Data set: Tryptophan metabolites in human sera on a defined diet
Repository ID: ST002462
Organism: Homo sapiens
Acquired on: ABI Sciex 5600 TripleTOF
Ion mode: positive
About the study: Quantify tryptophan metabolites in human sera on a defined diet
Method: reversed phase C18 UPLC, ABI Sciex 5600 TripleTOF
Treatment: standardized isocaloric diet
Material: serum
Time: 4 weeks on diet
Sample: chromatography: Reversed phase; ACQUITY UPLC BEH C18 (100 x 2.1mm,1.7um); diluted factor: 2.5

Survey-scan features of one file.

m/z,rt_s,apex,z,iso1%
465.363,805,8.2e2,2,45
230.201,805,7.6e2,-,-
476.859,805,6.8e2,-,-
445.386,805,6.6e2,1,38
395.376,805,5.8e2,-,-
188.148,805,5.6e2,-,-
109.111,805,4.7e2,-,-
252.186,805,4.6e2,-,-
411.376,805,4.0e2,-,-
495.893,805,4.0e2,-,-
433.422,805,3.9e2,-,-
376.279,805,3.3e2,-,-
198.171,805,2.9e2,-,-
142.136,805,2.6e2,-,-
427.370,805,1.8e2,-,-
409.367,807,1.2e3,-,-
194.136,807,1.1e3,-,-
451.863,807,7.6e2,-,-
429.846,807,7.4e2,-,-
165.129,807,7.2e2,-,-
264.224,807,6.2e2,-,-
256.259,807,5.8e2,-,-
377.361,807,5.4e2,-,-
170.135,807,5.0e2,-,-
186.169,807,4.2e2,-,-
253.244,807,4.1e2,-,-
451.434,807,3.9e2,-,-
489.423,807,3.8e2,-,-
210.133,807,3.7e2,-,-
449.347,807,3.7e2,-,-
385.355,807,3.4e2,-,-
409.307,807,2.8e2,-,-
385.229,807,2.4e2,-,-
391.296,807,2.1e2,-,-
478.417,807,1.5e2,-,-
293.171,807,1.2e2,-,-
255.261,810,1.3e3,-,-
383.347,810,9.6e2,-,-
396.284,810,7.7e2,-,-
415.323,810,7.2e2,-,-
